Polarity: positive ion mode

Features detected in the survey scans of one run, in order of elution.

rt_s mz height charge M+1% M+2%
998 497.491 7.1e0 - - -
999 443.330 2.6e1 - - -
999 399.311 2.0e1 - - -
999 186.983 9.0e0 - - -
999 586.522 1.6e1 - - -
999 437.349 1.3e1 - - -
999 661.634 1.2e1 - - -
1000 595.596 2.9e1 - - -
1000 182.194 2.7e1 - - -
1000 805.557 2.5e1 - - -
1000 565.564 1.4e1 - - -
1000 280.157 1.0e1 - - -
1000 124.095 7.2e0 - - -
1000 675.642 6.2e0 - - -
1000 146.979 3.3e1 - - -
1000 606.589 2.9e1 - - -
1000 636.636 2.4e1 - - -
1000 602.572 2.0e1 - - -
1000 676.670 1.3e1 - - -
1001 184.989 2.7e1 - - -
1001 664.665 2.2e1 - - -
1001 522.503 1.7e1 - - -
1001 140.993 1.2e1 - - -
1001 112.082 9.1e0 - - -
1001 584.593 9.1e0 - - -
1001 568.584 2.8e1 - - -
1001 604.594 2.1e1 - - -
1001 536.502 1.8e1 - - -
1001 546.493 1.2e1 - - -
1002 622.613 3.1e1 - - -
1002 624.624 2.2e1 - - -
1002 102.085 1.9e1 - - -
1002 149.937 1.0e1 - - -
1002 576.541 2.4e1 - - -
1002 730.695 9.1e0 - - -
1003 273.166 3.0e1 - - -
1003 171.149 1.4e1 - - -
1003 139.991 1.2e1 - - -
1003 173.080 9.1e0 - - -
1003 184.982 1.7e1 - - -
1003 548.515 1.6e1 - - -
1003 639.645 1.4e1 - - -
1003 625.621 1.1e1 - - -
1003 647.614 1.0e1 - - -
1004 538.527 2.9e1 - - -
1004 554.569 2.8e1 - - -
1004 632.601 2.3e1 - - -
1004 105.955 1.5e1 - - -
1004 692.696 1.4e1 - - -
1004 718.692 1.1e1 - - -
1005 229.146 1.7e1 - - -
1005 129.990 1.5e1 - - -
1005 623.510 7.1e0 - - -
1005 365.883 6.1e0 - - -
1006 618.590 3.3e1 - - -
1006 674.659 2.1e1 - - -
1006 579.560 1.8e1 - - -
1006 684.638 1.3e1 - - -
1006 534.499 1.3e1 - - -
1006 555.454 9.6e0 - - -
1006 636.651 2.5e1 - - -
1006 103.957 2.2e1 - - -
1006 718.733 9.1e0 - - -
1006 542.540 9.1e0 - - -
1006 698.692 8.1e0 - - -
1007 568.575 2.8e1 - - -
1007 602.560 2.0e1 - - -
1007 603.567 2.0e1 - - -
1007 595.607 1.7e1 - - -
1007 556.553 1.5e1 - - -
1007 565.552 1.5e1 - - -
1007 591.568 1.4e1 - - -
1008 646.636 2.5e1 1 45 -
1008 597.608 1.3e1 - - -
1008 561.515 1.3e1 - - -
1008 158.969 1.2e1 - - -
1008 576.555 3.0e1 - - -
1008 578.561 2.9e1 - - -
1008 634.624 2.6e1 - - -
1008 588.552 1.6e1 - - -
1008 359.237 1.4e1 - - -
1008 494.466 1.2e1 - - -
1008 170.098 1.2e1 - - -
1008 143.960 1.0e1 - - -
1008 468.449 1.0e1 - - -
1009 592.582 3.5e1 - - -
1009 594.600 3.3e1 - - -
1009 171.146 1.1e1 - - -
1009 580.585 3.8e1 - - -
1009 182.191 3.3e1 - - -
1009 628.581 1.7e1 - - -
1010 566.565 3.3e1 - - -
1010 399.310 2.5e1 - - -
1010 550.183 2.4e1 - - -
1010 250.179 2.0e1 - - -
1010 547.494 1.7e1 - - -
1010 608.601 3.8e1 - - -
1010 541.117 3.6e1 - - -
1010 662.654 1.8e1 - - -
1010 599.540 1.1e1 - - -
1011 620.599 2.7e1 - - -
1011 542.121 2.1e1 - - -
1011 147.938 1.0e1 - - -
1011 511.494 1.0e1 - - -
1011 550.540 3.1e1 - - -
1011 590.567 2.4e1 - - -
1011 509.476 1.1e1 - - -
1012 604.578 3.2e1 - - -
1012 606.582 3.1e1 - - -
1012 610.616 2.4e1 - - -
1012 540.543 1.9e1 - - -
1012 136.023 1.6e1 - - -
1012 563.510 1.5e1 - - -
1012 508.482 1.4e1 - - -
1012 685.632 9.1e0 - - -
1012 100.507 7.1e0 - - -
1013 217.106 2.7e1 - - -
1013 634.616 2.4e1 - - -
1013 644.618 2.2e1 - - -
1013 579.578 1.5e1 - - -
1013 561.515 1.2e1 - - -
1013 184.982 7.1e0 - - -
1013 548.522 1.5e1 - - -
1014 592.589 3.3e1 - - -
1014 498.495 1.3e1 - - -
1014 182.189 2.8e1 - - -
1014 141.959 1.3e1 - - -
1014 519.472 1.3e1 - - -
1014 518.473 1.3e1 - - -
1014 569.476 8.1e0 - - -
1015 594.585 2.8e1 - - -
1015 534.502 1.9e1 - - -
1015 577.552 1.8e1 - - -
1015 141.965 1.1e1 - - -
1015 698.657 1.0e1 - - -
1015 129.986 9.1e0 - - -
1015 746.736 7.1e0 - - -
1015 554.553 2.1e1 - - -
1015 574.543 1.5e1 - - -
1015 537.530 1.2e1 - - -
1016 590.550 2.6e1 - - -
1016 686.636 1.2e1 - - -
1016 478.435 1.0e1 - - -
1016 105.956 9.0e0 - - -
1016 707.489 6.1e0 - - -
1017 578.540 3.4e1 - - -
1017 182.191 3.3e1 - - -
1017 540.537 2.6e1 - - -
1017 602.568 2.5e1 - - -
1017 595.587 2.1e1 - - -
1017 594.605 3.4e1 - - -
1017 566.556 3.1e1 - - -
1017 512.508 1.5e1 - - -
1017 158.961 1.2e1 - - -
1017 523.491 1.1e1 - - -
1018 562.527 2.2e1 - - -
1018 611.617 1.7e1 - - -
1018 355.280 1.2e1 - - -
1018 259.160 9.1e0 - - -
1018 490.429 5.1e0 - - -
1018 646.630 2.1e1 - - -
1018 585.503 1.2e1 - - -
1018 708.731 6.3e0 - - -
1019 648.638 2.0e1 - - -
1019 583.596 1.0e1 - - -
1019 147.934 1.3e1 - - -
1020 593.451 1.8e1 - - -
1020 598.503 1.4e1 - - -
1020 284.182 3.7e1 - - -
1020 697.650 3.3e1 - - -
1020 175.154 2.9e1 - - -
1020 602.549 2.2e1 - - -
1020 526.437 1.6e1 - - -
1021 313.335 3.1e1 - - -
1021 548.505 2.0e1 - - -
1021 573.503 1.7e1 - - -
1021 171.149 1.1e1 - - -
1021 343.983 5.1e0 - - -
1022 147.932 1.6e1 - - -
1022 391.285 2.8e1 - - -
1022 607.602 2.1e1 - - -
1022 652.687 1.9e1 - - -
1022 112.089 1.5e1 - - -
1023 215.130 2.1e1 - - -
1023 478.448 8.4e0 - - -
1023 102.087 1.5e1 - - -
1023 511.487 1.3e1 - - -
1024 576.537 2.8e1 - - -
1024 642.588 1.8e1 - - -
1024 552.541 3.6e1 - - -
1024 393.302 2.5e1 - - -
1024 628.586 2.4e1 - - -
1024 531.395 2.1e1 - - -
1024 508.486 1.8e1 - - -
1025 538.532 3.8e1 - - -
1025 524.508 2.3e1 - - -
1025 158.964 2.0e1 - - -
1025 572.517 1.9e1 - - -
1025 678.682 3.2e1 - - -
1025 538.524 3.1e1 - - -
